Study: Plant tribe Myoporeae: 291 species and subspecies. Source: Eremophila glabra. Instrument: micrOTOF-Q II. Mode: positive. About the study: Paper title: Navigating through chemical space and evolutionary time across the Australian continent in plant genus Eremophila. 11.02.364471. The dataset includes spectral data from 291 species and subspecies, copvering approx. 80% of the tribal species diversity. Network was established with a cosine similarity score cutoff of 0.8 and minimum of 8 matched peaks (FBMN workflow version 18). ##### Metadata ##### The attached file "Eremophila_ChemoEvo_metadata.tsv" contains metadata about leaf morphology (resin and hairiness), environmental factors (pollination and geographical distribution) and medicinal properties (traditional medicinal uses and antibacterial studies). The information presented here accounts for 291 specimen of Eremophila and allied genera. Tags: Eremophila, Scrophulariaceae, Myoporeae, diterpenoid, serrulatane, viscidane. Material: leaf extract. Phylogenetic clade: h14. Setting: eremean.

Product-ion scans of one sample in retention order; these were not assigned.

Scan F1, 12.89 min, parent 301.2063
m/z (Th) | 173.0966 | 185.0943 | 283.2073 | 227.1430 | 161.0980 | 175.1140 | 213.1304 | 199.1152 | 241.1604 | 109.1025 | 69.0690 | 189.0883 | 95.0845 | 228.1466 | 171.0831 | 215.1452 | 284.2137 | 201.1284 | 186.1036 | 158.0746 | 67.0544 | 81.0699 | 159.0776 | 145.1010 | 198.1041 | 172.0858 | 174.0999 | 212.1126
RelativeIntensity | 999 | 824 | 814 | 785 | 520 | 467 | 439 | 419 | 404 | 340 | 278 | 263 | 252 | 233 | 220 | 194 | 193 | 192 | 191 | 183 | 173 | 150 | 148 | 142 | 134 | 126 | 110 | 97

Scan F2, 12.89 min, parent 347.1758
m/z (Th) | 231.1022 | 315.1618 | 257.1185 | 244.1089 | 232.1112 | 230.0923 | 107.0858 | 205.0854 | 316.1587 | 206.0895 | 229.0930 | 213.0899 | 203.1071 | 245.1124 | 271.1324 | 233.1133 | 287.1628 | 93.0733 | 272.1437 | 177.0678 | 239.1076 | 189.0557 | 159.0766 | 243.1367 | 95.0904 | 275.1552 | 160.0973 | 123.0953
RelativeIntensity | 999 | 502 | 383 | 301 | 222 | 178 | 153 | 144 | 130 | 128 | 118 | 117 | 108 | 103 | 93 | 73 | 66 | 62 | 62 | 62 | 62 | 59 | 57 | 53 | 52 | 52 | 50 | 48

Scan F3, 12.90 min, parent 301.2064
m/z (Th) | 185.0961 | 227.1437 | 173.0965 | 283.2058 | 161.0969 | 199.1127 | 175.1124 | 109.1028 | 241.1618 | 213.1278 | 69.0706 | 284.2122 | 187.1096 | 171.0850 | 159.0814 | 186.1039 | 189.0941 | 95.0859 | 201.1280 | 228.1521 | 215.1462 | 214.1320 | 155.0868 | 81.0688 | 162.0989 | 172.0935 | 212.1187 | 174.1014
RelativeIntensity | 999 | 956 | 876 | 846 | 541 | 504 | 496 | 345 | 323 | 309 | 293 | 242 | 235 | 191 | 185 | 175 | 157 | 151 | 150 | 143 | 134 | 130 | 126 | 118 | 111 | 107 | 102 | 101

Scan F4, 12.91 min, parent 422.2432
m/z (Th) | 227.1427 | 175.1132 | 283.2072 | 173.0968 | 185.0965 | 109.0995 | 161.0969 | 245.1546 | 213.1266 | 228.1461 | 189.0876 | 201.1307 | 284.2139 | 241.1592 | 69.0675 | 171.0814 | 176.1150 | 187.1104 | 199.1123 | 267.2066 | 283.2701 | 123.1169 | 301.2138 | 376.2528 | 174.1033 | 81.0722 | 95.0849 | 215.1425
RelativeIntensity | 999 | 886 | 414 | 381 | 314 | 204 | 192 | 132 | 127 | 110 | 104 | 95 | 93 | 92 | 90 | 89 | 88 | 81 | 81 | 74 | 71 | 66 | 65 | 64 | 63 | 56 | 51 | 44

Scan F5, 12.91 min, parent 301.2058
m/z (Th) | 185.0963 | 227.1432 | 173.0954 | 283.2085 | 175.1109 | 199.1131 | 161.0975 | 213.1303 | 69.0697 | 241.1557 | 109.1038 | 159.0796 | 228.1459 | 187.1131 | 284.2104 | 171.0816 | 81.0699 | 145.0988 | 189.1214 | 189.0914 | 201.1280 | 214.1346 | 174.0995 | 201.1571 | 176.1116 | 158.0717 | 162.1035 | 83.0839
RelativeIntensity | 999 | 963 | 897 | 696 | 500 | 476 | 404 | 390 | 376 | 376 | 319 | 271 | 264 | 187 | 177 | 162 | 160 | 153 | 141 | 140 | 140 | 123 | 122 | 122 | 117 | 114 | 113 | 112

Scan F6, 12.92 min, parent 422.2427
m/z (Th) | 175.1142 | 227.1416 | 283.2068 | 173.0979 | 161.0993 | 245.1531 | 109.0998 | 199.1135 | 185.0998 | 228.1474 | 213.1269 | 187.1118 | 241.1626 | 284.2049 | 69.0679 | 176.1120 | 81.0685 | 95.0861 | 200.1149 | 174.0961 | 376.2637 | 189.1012 | 211.1582 | 147.0823 | 171.0795 | 243.1758 | 267.2055 | 214.1335
RelativeIntensity | 999 | 830 | 655 | 462 | 270 | 260 | 224 | 214 | 205 | 194 | 193 | 174 | 170 | 166 | 155 | 94 | 75 | 68 | 67 | 66 | 59 | 55 | 54 | 49 | 47 | 47 | 47 | 45

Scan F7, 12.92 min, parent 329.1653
m/z (Th) | 109.1005 | 191.0716 | 69.0693 | 189.0535 | 217.0875 | 173.0948 | 255.1026 | 203.0730 | 311.1645 | 159.0811 | 245.1023 | 147.0818 | 175.0786 | 231.0948 | 219.0681 | 205.0849 | 121.1062 | 211.1170 | 199.0695 | 241.0842 | 243.0998 | 95.0851 | 201.0610 | 240.1170 | 269.1548 | 97.0991 | 67.0533 | 273.1154
RelativeIntensity | 999 | 686 | 534 | 486 | 362 | 319 | 299 | 288 | 284 | 280 | 215 | 205 | 199 | 190 | 187 | 150 | 145 | 139 | 132 | 129 | 126 | 125 | 121 | 120 | 119 | 117 | 114 | 113

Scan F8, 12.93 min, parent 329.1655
m/z (Th) | 109.1018 | 191.0703 | 189.0567 | 311.1660 | 217.0831 | 69.0696 | 219.0666 | 173.0925 | 203.0718 | 159.0807 | 255.1041 | 245.1119 | 245.0798 | 147.0804 | 231.1012 | 231.0643 | 273.1159 | 175.0753 | 211.1129 | 205.0864 | 199.0722 | 95.0843 | 67.0560 | 269.1206 | 312.1638 | 139.1137 | 225.1290 | 110.1050
RelativeIntensity | 999 | 973 | 551 | 532 | 481 | 479 | 382 | 376 | 329 | 326 | 321 | 318 | 317 | 257 | 237 | 206 | 182 | 177 | 173 | 171 | 162 | 161 | 151 | 146 | 146 | 142 | 130 | 120

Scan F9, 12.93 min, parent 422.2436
m/z (Th) | 175.1125 | 227.1423 | 283.2091 | 173.0987 | 185.0965 | 161.0984 | 228.1459 | 187.1155 | 241.1558 | 176.1169 | 69.0690 | 245.1567 | 109.1015 | 213.1255 | 284.2102 | 199.1105 | 174.0956 | 95.0872 | 159.0775 | 301.2171 | 189.0879 | 81.0709 | 162.0991 | 189.1314 | 171.0808 | 191.1050 | 242.1616 | 186.1052
RelativeIntensity | 999 | 945 | 424 | 373 | 216 | 191 | 150 | 150 | 145 | 134 | 132 | 127 | 126 | 113 | 100 | 93 | 81 | 79 | 78 | 69 | 54 | 50 | 47 | 44 | 41 | 39 | 38 | 36

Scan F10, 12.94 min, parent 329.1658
m/z (Th) | 191.0698 | 109.1013 | 189.0561 | 69.0699 | 217.0875 | 219.0661 | 311.1631 | 245.1168 | 175.0769 | 173.0970 | 147.0825 | 269.1541 | 231.0997 | 203.0699 | 255.1104 | 121.1009 | 211.1122 | 159.0802 | 273.1119 | 231.0647 | 245.0853 | 187.0764 | 95.0850 | 269.1238 | 192.0736 | 199.0739 | 107.0866 | 312.1640
RelativeIntensity | 999 | 889 | 561 | 503 | 456 | 388 | 347 | 342 | 336 | 326 | 282 | 274 | 273 | 267 | 249 | 235 | 219 | 216 | 197 | 193 | 184 | 179 | 173 | 164 | 160 | 146 | 144 | 139

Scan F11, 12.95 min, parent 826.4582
m/z (Th) | 422.2542 | 423.2562 | 301.2179 | 283.2122 | 424.2628 | 302.2144 | 284.2086 | 389.2274 | 267.2052 | 285.2225
RelativeIntensity | 999 | 232 | 121 | 88 | 65 | 47 | 30 | 24 | 21 | 20

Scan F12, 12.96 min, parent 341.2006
m/z (Th) | 281.1914 | 225.1292 | 239.1451 | 282.1948 | 211.1158 | 226.1339 | 197.0985 | 240.1515 | 171.0780 | 227.1409 | 238.1359 | 196.0969 | 155.0881 | 253.2600 | 239.2379 | 69.0667 | 213.1287 | 220.1136
RelativeIntensity | 999 | 828 | 395 | 228 | 198 | 162 | 140 | 131 | 89 | 59 | 59 | 58 | 56 | 50 | 49 | 45 | 45 | 42

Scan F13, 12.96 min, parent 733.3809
m/z (Th) | 301.2152 | 283.2062 | 227.1429 | 284.2125 | 302.2191 | 329.1729 | 245.1601 | 173.0972 | 175.1179 | 285.2229 | 189.0837 | 273.1081 | 422.4736 | 161.0945 | 303.2269 | 612.3603 | 593.3663 | 330.1745 | 109.1046 | 111.1182 | 621.5790 | 176.1523
RelativeIntensity | 999 | 639 | 236 | 173 | 159 | 156 | 116 | 110 | 76 | 54 | 52 | 49 | 38 | 37 | 34 | 33 | 32 | 32 | 31 | 30 | 30 | 27

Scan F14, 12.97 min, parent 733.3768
m/z (Th) | 301.2141 | 283.2058 | 245.1522 | 302.2245 | 227.1438 | 329.1786 | 109.1012 | 284.2142 | 173.0950 | 175.1110 | 189.0888 | 191.0998 | 389.2071 | 110.1082 | 185.1043 | 483.2486 | 611.4553 | 242.1649 | 285.2952
RelativeIntensity | 999 | 772 | 280 | 217 | 164 | 121 | 110 | 102 | 98 | 92 | 67 | 67 | 65 | 64 | 62 | 62 | 60 | 56 | 52

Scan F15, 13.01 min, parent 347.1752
m/z (Th) | 245.1164 | 231.1016 | 232.1104 | 260.1392 | 95.0891 | 204.0740 | 107.0877 | 81.0707 | 217.1234 | 227.1032 | 187.0789 | 258.1219 | 243.1359 | 259.1417 | 229.0865 | 69.0699 | 229.1208 | 205.0952 | 257.1156 | 243.1648 | 79.0515 | 228.1072 | 217.0908 | 246.1270 | 244.1129 | 189.0918 | 242.1306 | 131.0834
RelativeIntensity | 999 | 555 | 461 | 313 | 215 | 200 | 179 | 160 | 154 | 145 | 136 | 121 | 120 | 115 | 113 | 111 | 107 | 103 | 103 | 98 | 95 | 95 | 90 | 90 | 89 | 85 | 85 | 84

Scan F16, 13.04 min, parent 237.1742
m/z (Th) | 85.0640 | 109.1027 | 113.0607 | 179.1412 | 161.1290 | 105.0694 | 86.0693 | 81.0697 | 91.0550 | 97.1034
RelativeIntensity | 999 | 270 | 190 | 80 | 78 | 72 | 65 | 54 | 54 | 54

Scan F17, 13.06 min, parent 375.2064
m/z (Th) | 297.1833 | 201.0883 | 293.1874 | 109.1021 | 279.1783 | 209.1258 | 302.1818 | 241.1264 | 227.1008 | 215.1120 | 254.1276 | 107.0878 | 302.2336 | 292.2005 | 254.1989 | 216.1574 | 197.0959 | 251.1755 | 298.1960 | 133.1000 | 171.0818 | 229.1256 | 203.1866
RelativeIntensity | 999 | 917 | 690 | 625 | 593 | 525 | 507 | 439 | 392 | 370 | 305 | 280 | 277 | 262 | 237 | 234 | 230 | 223 | 223 | 216 | 198 | 198 | 194

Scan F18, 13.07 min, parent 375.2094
m/z (Th) | 297.1839 | 109.1006 | 201.0899 | 279.1737 | 241.1220 | 293.1906 | 228.1094 | 302.1847 | 215.1000 | 69.0702 | 211.1132 | 209.1307 | 227.1065 | 251.1847 | 298.1800 | 237.1256 | 254.1698 | 292.2057 | 171.0771 | 95.0862 | 229.1297 | 251.2363 | 255.1474 | 197.0979 | 275.1787 | 280.1779 | 223.1138 | 298.2271
RelativeIntensity | 999 | 695 | 647 | 647 | 433 | 399 | 347 | 295 | 291 | 286 | 257 | 244 | 232 | 228 | 228 | 216 | 194 | 194 | 189 | 183 | 178 | 174 | 174 | 165 | 165 | 162 | 158 | 158

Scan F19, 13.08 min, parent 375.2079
m/z (Th) | 297.1839 | 201.0892 | 279.1769 | 215.1083 | 109.1021 | 241.1228 | 227.1115 | 228.1114 | 302.1840 | 255.1421 | 237.1226 | 229.1209 | 251.1796 | 280.1797 | 209.1328 | 209.0923 | 298.1902 | 256.1444 | 95.0871 | 292.2100 | 195.1148 | 226.0981 | 197.0933 | 69.0687 | 282.1609 | 107.0875 | 213.0898 | 297.2670
RelativeIntensity | 999 | 841 | 464 | 455 | 426 | 374 | 365 | 285 | 275 | 248 | 233 | 219 | 215 | 214 | 196 | 191 | 191 | 175 | 170 | 170 | 160 | 155 | 148 | 142 | 141 | 134 | 129 | 127

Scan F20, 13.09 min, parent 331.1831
m/z (Th) | 109.1015 | 67.0542 | 110.1066 | 205.0869 | 247.0910 | 159.0825 | 223.1022 | 217.0884 | 187.0750 | 313.1780 | 191.0705 | 81.0672 | 257.1116 | 213.1123 | 188.0804 | 93.0698 | 107.0858 | 229.1206 | 224.1042 | 234.1365 | 245.1335 | 204.1658 | 95.0761 | 196.1184 | 147.0740 | 253.1313 | 161.0446 | 175.0765
RelativeIntensity | 999 | 216 | 111 | 108 | 91 | 88 | 74 | 56 | 53 | 46 | 44 | 43 | 38 | 38 | 37 | 36 | 36 | 34 | 33 | 31 | 30 | 29 | 27 | 27 | 27 | 27 | 26 | 25

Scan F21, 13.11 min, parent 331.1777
m/z (Th) | 109.1013 | 67.0543 | 110.1034 | 223.0969 | 205.0857 | 159.0783 | 187.0735 | 247.0988 | 81.0681 | 175.0721 | 313.1711 | 285.1862 | 191.0644 | 107.0841 | 245.1242 | 229.1186 | 68.0564 | 205.1402 | 269.1474 | 243.1352 | 160.0858 | 183.1125 | 169.1063 | 246.0923 | 157.0680 | 173.0956 | 215.1340 | 228.1159
RelativeIntensity | 999 | 138 | 107 | 89 | 87 | 64 | 58 | 55 | 48 | 41 | 40 | 38 | 38 | 34 | 34 | 28 | 27 | 26 | 25 | 25 | 24 | 24 | 23 | 23 | 22 | 22 | 22 | 21

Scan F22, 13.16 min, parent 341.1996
m/z (Th) | 281.1914 | 225.1299 | 239.1425 | 282.1913 | 197.1049 | 238.1330 | 226.1326 | 211.1168 | 252.1580 | 225.1871 | 171.0866 | 199.1100 | 212.1301 | 240.1503 | 207.1210 | 282.2639
RelativeIntensity | 999 | 627 | 338 | 191 | 121 | 97 | 92 | 86 | 72 | 71 | 58 | 55 | 55 | 54 | 50 | 49

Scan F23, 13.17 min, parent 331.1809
m/z (Th) | 109.1018 | 67.0545 | 110.1036 | 229.1193 | 187.0743 | 205.0853 | 223.0975 | 81.0700 | 159.0781 | 247.0920 | 69.0686 | 313.1844 | 107.0876
RelativeIntensity | 999 | 131 | 103 | 81 | 77 | 59 | 59 | 57 | 44 | 36 | 28 | 26 | 21

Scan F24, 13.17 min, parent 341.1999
m/z (Th) | 281.1915 | 225.1270 | 239.1432 | 282.1922 | 226.1332 | 211.1125 | 197.0983 | 171.0808 | 238.1324 | 240.1537 | 281.2838 | 237.1230 | 263.1779 | 223.1140 | 283.1870 | 252.1455 | 251.1376 | 196.0834 | 283.2287
RelativeIntensity | 999 | 952 | 348 | 282 | 193 | 139 | 138 | 107 | 88 | 82 | 66 | 58 | 56 | 54 | 47 | 45 | 39 | 37 | 37

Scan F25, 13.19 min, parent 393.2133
m/z (Th) | 376.2566 | 377.2668 | 219.1382 | 297.1726 | 191.1424 | 95.0545 | 192.1560 | 201.1284 | 297.2179 | 176.1500 | 133.1020 | 175.2037 | 175.1483 | 315.1905 | 205.0827 | 353.1667 | 302.1735
RelativeIntensity | 999 | 232 | 137 | 116 | 104 | 91 | 69 | 68 | 55 | 53 | 51 | 49 | 49 | 49 | 43 | 43 | 42

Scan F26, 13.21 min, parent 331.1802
m/z (Th) | 109.1012 | 229.1225 | 67.0539 | 223.0985 | 187.0761 | 110.1034 | 81.0696 | 205.0856 | 159.0802 | 247.0967
RelativeIntensity | 999 | 116 | 116 | 84 | 76 | 67 | 56 | 53 | 46 | 23

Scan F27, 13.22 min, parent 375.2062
m/z (Th) | 95.0484 | 83.0490 | 201.1275 | 315.1957 | 191.1454 | 297.1900 | 96.0517 | 316.2008 | 203.0711 | 175.1455 | 95.0843 | 202.1274 | 113.0959 | 302.1861 | 69.0693 | 175.0769 | 193.1295 | 67.0532 | 298.1865 | 269.1844 | 109.1028 | 133.1022 | 173.1274 | 81.0734 | 293.1840 | 333.2080 | 159.0865 | 192.1504
RelativeIntensity | 999 | 599 | 427 | 338 | 191 | 157 | 143 | 138 | 125 | 122 | 113 | 112 | 99 | 94 | 93 | 82 | 82 | 80 | 72 | 69 | 66 | 65 | 65 | 64 | 63 | 63 | 62 | 62

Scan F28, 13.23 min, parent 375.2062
m/z (Th) | 95.0491 | 83.0492 | 201.1306 | 315.2009 | 67.0538 | 191.1404 | 297.1852 | 202.1306 | 177.1285 | 203.0707 | 219.1382 | 175.1484 | 121.1021 | 175.1107 | 229.1321 | 159.1090 | 316.2100 | 95.0854 | 84.0524 | 173.0982 | 213.1314 | 293.2055 | 173.1349 | 205.0923 | 185.1207 | 147.0796 | 287.2504 | 96.0505
RelativeIntensity | 999 | 485 | 457 | 290 | 229 | 178 | 151 | 129 | 128 | 123 | 108 | 85 | 78 | 78 | 76 | 75 | 75 | 73 | 72 | 71 | 69 | 65 | 64 | 63 | 62 | 62 | 62 | 61

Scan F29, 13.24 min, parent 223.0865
m/z (Th) | 159.0811 | 187.0753 | 119.0498 | 91.0538 | 205.0887 | 131.0841 | 177.0939 | 83.0120 | 175.0789 | 121.0641 | 153.0540 | 93.0741 | 160.0863 | 195.0968 | 129.0701 | 193.1003 | 116.0718 | 144.0575 | 105.0700 | 169.0686 | 177.0538 | 161.0571 | 147.0834 | 163.0933 | 188.0842
RelativeIntensity | 999 | 831 | 370 | 225 | 209 | 140 | 130 | 103 | 90 | 84 | 76 | 67 | 63 | 62 | 60 | 60 | 57 | 53 | 51 | 51 | 49 | 49 | 46 | 42 | 41

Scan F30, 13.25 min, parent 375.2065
m/z (Th) | 95.0499 | 83.0489 | 201.1295 | 315.1971 | 67.0543 | 297.1796 | 191.1441 | 316.2084 | 95.0871 | 173.1309 | 119.0873 | 133.1009 | 203.0743 | 135.0771 | 293.1900 | 175.1483 | 269.1871 | 135.1165 | 177.1254 | 109.1019 | 121.1031 | 202.1237 | 205.0825 | 219.1435 | 96.0530 | 191.0683 | 241.2002 | 113.0935
RelativeIntensity | 999 | 689 | 526 | 458 | 268 | 214 | 213 | 155 | 147 | 144 | 138 | 135 | 131 | 130 | 125 | 124 | 113 | 103 | 103 | 101 | 100 | 97 | 97 | 97 | 95 | 91 | 89 | 88

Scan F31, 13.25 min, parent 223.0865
m/z (Th) | 159.0804 | 187.0746 | 119.0484 | 205.0863 | 91.0540 | 131.0876 | 121.0659 | 160.0840 | 195.1035 | 175.0743 | 188.0813 | 177.0917 | 93.0706 | 144.0554 | 116.0640 | 83.0119 | 162.0747 | 153.0601 | 190.0604 | 115.0536 | 117.0704 | 177.0506 | 193.0824 | 163.0808 | 120.0537 | 153.0975 | 145.0658 | 161.0602
RelativeIntensity | 999 | 760 | 365 | 205 | 197 | 188 | 109 | 104 | 98 | 96 | 90 | 84 | 74 | 60 | 60 | 56 | 46 | 43 | 43 | 42 | 42 | 42 | 41 | 39 | 39 | 38 | 37 | 37

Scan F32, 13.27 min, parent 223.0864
m/z (Th) | 159.0804 | 187.0756 | 119.0484 | 205.0862 | 131.0864 | 160.0819 | 91.0551 | 175.0736 | 121.0687 | 177.0915 | 188.0788 | 195.1062 | 163.0771 | 83.0114 | 116.0635 | 149.0975 | 93.0686 | 129.0703 | 153.0543 | 144.0571 | 133.0625 | 120.0583 | 206.0893 | 105.0688 | 161.0600 | 132.0884
RelativeIntensity | 999 | 556 | 294 | 233 | 128 | 99 | 98 | 93 | 91 | 75 | 71 | 62 | 57 | 56 | 56 | 56 | 46 | 42 | 37 | 33 | 30 | 26 | 25 | 21 | 21 | 20

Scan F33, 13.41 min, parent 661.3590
m/z (Th) | 331.1903 | 273.1497 | 313.1807 | 191.0707 | 203.0709 | 219.0664 | 332.1919 | 217.0838 | 257.1204 | 274.1498 | 314.1833 | 229.0847 | 177.0546 | 109.1008 | 205.0860 | 123.1166 | 287.1612 | 95.0860 | 231.0997 | 189.0531 | 204.0794 | 97.1034 | 215.0740 | 271.1349 | 220.0715 | 243.0980 | 111.1162 | 159.0847
RelativeIntensity | 999 | 874 | 565 | 415 | 380 | 311 | 236 | 189 | 172 | 160 | 145 | 102 | 79 | 75 | 70 | 66 | 62 | 62 | 53 | 48 | 45 | 43 | 42 | 40 | 38 | 38 | 36 | 36

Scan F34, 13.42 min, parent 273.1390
m/z (Th) | 203.0700 | 217.0858 | 189.0530 | 159.0807 | 145.0673 | 191.0712 | 133.0643 | 147.0806 | 83.0853 | 199.0707 | 131.0876 | 173.0949 | 144.0585 | 173.0638 | 69.0689 | 185.0603 | 205.0872 | 177.0560 | 151.0370 | 204.0735 | 143.0853 | 187.0745 | 105.0690 | 169.0790 | 161.0966 | 129.0704 | 158.0780 | 97.1006
RelativeIntensity | 999 | 641 | 620 | 612 | 561 | 512 | 432 | 394 | 387 | 356 | 256 | 235 | 233 | 232 | 202 | 201 | 185 | 161 | 160 | 130 | 118 | 118 | 114 | 111 | 107 | 103 | 100 | 98

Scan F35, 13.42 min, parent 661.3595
m/z (Th) | 331.1909 | 273.1497 | 313.1811 | 191.0711 | 219.0655 | 203.0714 | 217.0861 | 332.1952 | 257.1188 | 274.1525 | 229.0850 | 314.1858 | 109.1013 | 215.0704 | 177.0556 | 205.0850 | 95.0861 | 243.1040 | 231.1015 | 189.0564 | 271.1364 | 192.0725 | 123.1153 | 204.0718 | 201.0897 | 287.1662 | 220.0696 | 111.1173
RelativeIntensity | 999 | 969 | 608 | 436 | 372 | 367 | 261 | 234 | 219 | 157 | 113 | 111 | 110 | 101 | 80 | 73 | 65 | 65 | 65 | 60 | 60 | 57 | 50 | 50 | 46 | 46 | 46 | 42

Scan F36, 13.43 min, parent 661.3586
m/z (Th) | 331.1913 | 273.1491 | 313.1803 | 191.0708 | 219.0662 | 203.0706 | 332.1929 | 257.1178 | 217.0877 | 274.1519 | 109.1012 | 314.1842 | 177.0561 | 205.0870 | 231.1016 | 229.0889 | 189.0559 | 271.1367 | 95.0874 | 204.0740 | 215.0709 | 123.1163 | 243.1000 | 192.0740 | 220.0686 | 287.1658 | 258.1202 | 83.0844
RelativeIntensity | 999 | 881 | 559 | 398 | 353 | 349 | 245 | 199 | 199 | 176 | 136 | 113 | 102 | 92 | 80 | 75 | 67 | 66 | 66 | 60 | 60 | 53 | 53 | 45 | 42 | 42 | 34 | 32

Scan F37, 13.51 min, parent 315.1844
m/z (Th) | 159.0817 | 177.0927 | 187.0753 | 245.1178 | 173.0971 | 175.0771 | 171.0805 | 109.1017 | 207.0988 | 187.1021 | 147.0827 | 205.0859 | 67.0549 | 189.0908 | 69.0684 | 231.1025 | 177.0568 | 191.0723 | 199.1082 | 157.0699 | 232.1110 | 229.0875 | 185.0950 | 160.0824 | 81.0695 | 185.1224 | 259.1340 | 213.1336
RelativeIntensity | 999 | 599 | 578 | 567 | 469 | 416 | 405 | 349 | 332 | 328 | 317 | 284 | 280 | 273 | 260 | 246 | 233 | 185 | 174 | 168 | 165 | 160 | 159 | 157 | 153 | 153 | 152 | 146

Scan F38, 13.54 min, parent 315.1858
m/z (Th) | 245.1165 | 187.0783 | 159.0793 | 207.0996 | 175.0768 | 231.1034 | 177.0918 | 109.1021 | 171.0818 | 161.0946 | 173.0972 | 147.0825 | 185.0997 | 259.1288 | 189.0919 | 83.0849 | 300.0613 | 199.1078 | 232.1049 | 67.0545 | 225.1287 | 213.1270 | 69.0707 | 205.0848 | 95.0844 | 81.0697 | 255.1778 | 215.1039
RelativeIntensity | 999 | 774 | 725 | 592 | 511 | 484 | 475 | 447 | 419 | 408 | 404 | 388 | 293 | 287 | 273 | 270 | 250 | 232 | 232 | 230 | 210 | 205 | 197 | 197 | 191 | 177 | 172 | 169

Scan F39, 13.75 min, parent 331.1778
m/z (Th) | 109.1017 | 191.0706 | 175.0760 | 219.0658 | 159.0809 | 203.0709 | 147.0819 | 257.1198 | 173.0969 | 229.0874 | 201.0562 | 173.0618 | 159.0443 | 215.0685 | 243.1037 | 205.0869 | 217.0827 | 67.0520 | 313.1784 | 201.0888 | 187.0782 | 192.0737 | 110.1044 | 161.0986 | 81.0685 | 95.0859 | 202.0569 | 271.1357
RelativeIntensity | 999 | 877 | 480 | 465 | 375 | 370 | 311 | 219 | 198 | 197 | 192 | 182 | 169 | 163 | 161 | 158 | 155 | 154 | 148 | 139 | 123 | 114 | 112 | 106 | 99 | 95 | 85 | 83

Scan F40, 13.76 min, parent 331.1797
m/z (Th) | 191.0704 | 159.0811 | 219.0655 | 175.0762 | 147.0807 | 203.0711 | 109.1006 | 173.0925 | 201.0558 | 257.1187 | 313.1797 | 205.0860 | 217.0894 | 173.0588 | 215.0706 | 189.0554 | 192.0729 | 69.0699 | 229.0870 | 159.0442 | 187.0741 | 145.0655 | 95.0847 | 176.0773 | 213.1278 | 271.1675 | 243.1001 | 231.1038
RelativeIntensity | 999 | 539 | 492 | 412 | 373 | 334 | 313 | 232 | 196 | 193 | 187 | 173 | 170 | 161 | 160 | 128 | 117 | 109 | 106 | 103 | 87 | 80 | 78 | 77 | 76 | 75 | 73 | 71

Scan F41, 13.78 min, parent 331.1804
m/z (Th) | 191.0703 | 219.0648 | 175.0760 | 159.0806 | 147.0810 | 203.0711 | 201.0552 | 173.0939 | 109.1016 | 257.1179 | 215.0700 | 173.0618 | 95.0856 | 205.0863 | 201.0873 | 217.0890 | 192.0761 | 69.0704 | 189.0555 | 243.1000 | 229.0851 | 185.0597 | 313.1806 | 157.0653 | 185.0933 | 171.0809 | 176.0799 | 159.0466
RelativeIntensity | 999 | 580 | 567 | 490 | 447 | 350 | 274 | 259 | 226 | 219 | 173 | 144 | 141 | 139 | 126 | 122 | 119 | 116 | 116 | 104 | 99 | 99 | 96 | 90 | 80 | 74 | 74 | 72

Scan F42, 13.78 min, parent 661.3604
m/z (Th) | 331.1911 | 313.1799 | 219.0643 | 191.0714 | 203.0704 | 257.1201 | 332.1957 | 217.0888 | 273.1490 | 109.1024 | 314.1854 | 201.0915 | 95.0865 | 205.0869 | 220.0683 | 229.0872 | 258.1253 | 231.1008 | 271.1369 | 287.1623 | 243.1036 | 259.1317 | 221.0848 | 192.0762 | 215.0687 | 159.0784 | 245.1152 | 201.0556
RelativeIntensity | 999 | 677 | 424 | 355 | 351 | 240 | 221 | 168 | 164 | 155 | 140 | 123 | 108 | 91 | 81 | 73 | 57 | 55 | 48 | 47 | 47 | 47 | 44 | 39 | 39 | 39 | 36 | 36

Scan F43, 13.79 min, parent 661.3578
m/z (Th) | 331.1909 | 313.1799 | 219.0667 | 191.0711 | 203.0705 | 257.1178 | 332.1956 | 217.0861 | 273.1476 | 109.1018 | 201.0922 | 314.1875 | 205.0869 | 229.0856 | 95.0853 | 123.1186 | 220.0690 | 215.0740 | 271.1327 | 231.1030 | 192.0734 | 218.0891 | 245.1186 | 111.1166 | 258.1198 | 243.1052 | 69.0691 | 333.2022
RelativeIntensity | 999 | 667 | 444 | 366 | 301 | 238 | 214 | 213 | 155 | 131 | 129 | 118 | 104 | 91 | 78 | 67 | 62 | 59 | 54 | 50 | 48 | 41 | 41 | 37 | 36 | 34 | 34 | 33

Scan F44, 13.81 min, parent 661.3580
m/z (Th) | 331.1917 | 313.1801 | 219.0655 | 191.0713 | 203.0720 | 332.1941 | 257.1190 | 217.0858 | 314.1838 | 109.1018 | 273.1516 | 201.0905 | 95.0851 | 229.0881 | 205.0858 | 271.1309 | 243.1020 | 123.1183 | 287.1698 | 215.0706 | 204.0715 | 221.0811 | 258.1200 | 231.1029 | 111.1167 | 192.0735 | 245.1197 | 159.0826
RelativeIntensity | 999 | 686 | 477 | 393 | 314 | 259 | 257 | 193 | 162 | 155 | 154 | 146 | 114 | 113 | 89 | 80 | 78 | 61 | 58 | 56 | 54 | 49 | 46 | 44 | 43 | 42 | 38 | 33

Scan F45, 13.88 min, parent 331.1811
m/z (Th) | 191.0706 | 175.0761 | 147.0802 | 219.0650 | 159.0813 | 203.0709 | 201.0555 | 173.0948 | 217.0858 | 257.1162 | 215.0710 | 109.1019 | 201.0898 | 173.0617 | 69.0696 | 229.0861 | 95.0858 | 192.0731 | 205.0868 | 189.0564 | 171.0792 | 157.0655 | 313.1826 | 160.0516 | 176.0788 | 185.0590 | 199.0758 | 159.0480
RelativeIntensity | 999 | 519 | 422 | 405 | 388 | 339 | 257 | 224 | 173 | 159 | 155 | 144 | 143 | 142 | 140 | 118 | 117 | 109 | 103 | 100 | 97 | 94 | 86 | 79 | 77 | 75 | 75 | 73

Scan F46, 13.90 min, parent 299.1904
m/z (Th) | 281.1893 | 173.0973 | 161.0961 | 201.1272 | 159.0832 | 199.1106 | 225.1316 | 171.0801 | 187.1139 | 189.0948 | 215.1437 | 239.1409 | 69.0689 | 211.1113 | 213.1278 | 229.1554 | 271.2068 | 147.0805 | 185.1001 | 210.1031 | 282.1890 | 240.1447 | 197.1302 | 226.1330 | 190.1252 | 175.1151 | 255.1727 | 201.0898
RelativeIntensity | 999 | 836 | 804 | 590 | 578 | 562 | 539 | 457 | 457 | 376 | 352 | 329 | 316 | 304 | 298 | 294 | 273 | 257 | 246 | 207 | 196 | 195 | 184 | 180 | 178 | 177 | 173 | 165

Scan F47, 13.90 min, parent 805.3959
m/z (Th) | 299.2010 | 597.3920 | 579.3837 | 300.2055 | 598.3994 | 281.1891 | 243.1377 | 580.3860 | 187.0764 | 271.2061 | 244.1383 | 599.4006 | 541.3324 | 297.1865 | 171.0830 | 189.0940 | 581.3932 | 225.1265 | 161.0935 | 282.1955 | 301.2084 | 485.2755
RelativeIntensity | 999 | 325 | 228 | 217 | 167 | 143 | 132 | 103 | 75 | 60 | 45 | 44 | 41 | 38 | 36 | 28 | 27 | 24 | 22 | 21 | 21 | 21

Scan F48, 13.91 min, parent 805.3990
m/z (Th) | 299.2014 | 597.3933 | 579.3838 | 300.2037 | 598.3962 | 243.1381 | 580.3850 | 281.1897 | 187.0750 | 271.2053 | 297.1855 | 599.4062 | 225.1281 | 541.3306 | 282.1937 | 189.0905 | 301.2092
RelativeIntensity | 999 | 409 | 242 | 212 | 206 | 153 | 111 | 110 | 75 | 45 | 41 | 35 | 33 | 26 | 25 | 23 | 23

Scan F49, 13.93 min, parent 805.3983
m/z (Th) | 299.2006 | 597.3949 | 579.3829 | 300.2042 | 598.3990 | 243.1397 | 281.1898 | 580.3862 | 187.0757 | 271.2056 | 599.4002 | 297.1846 | 541.3317 | 189.0908 | 225.1272 | 282.1906 | 581.3868 | 161.0967
RelativeIntensity | 999 | 408 | 262 | 205 | 191 | 131 | 114 | 111 | 68 | 48 | 40 | 36 | 33 | 31 | 31 | 27 | 22 | 21

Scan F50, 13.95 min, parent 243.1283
m/z (Th) | 173.0965 | 215.1442 | 159.0788 | 174.0979 | 145.1018 | 201.0900 | 216.1442 | 187.1207 | 158.0737 | 160.0866 | 171.0782 | 200.1235 | 145.0628 | 147.1069 | 161.0947 | 228.1115 | 186.1070 | 197.1085 | 121.0656 | 140.0634
RelativeIntensity | 999 | 741 | 210 | 172 | 163 | 130 | 123 | 109 | 94 | 85 | 80 | 79 | 70 | 63 | 62 | 56 | 54 | 54 | 52 | 51

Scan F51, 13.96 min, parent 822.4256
m/z (Th) | 299.2039 | 420.2381 | 421.2380 | 300.2045 | 243.1334 | 317.2146 | 316.2280 | 244.1369 | 301.2145 | 598.3847 | 282.2052 | 281.2003 | 299.3141 | 271.1974 | 422.2330 | 201.1135 | 403.2171 | 318.2298 | 597.3817 | 322.2916
RelativeIntensity | 999 | 813 | 238 | 199 | 93 | 75 | 42 | 39 | 39 | 38 | 37 | 36 | 31 | 30 | 27 | 27 | 25 | 23 | 23 | 21
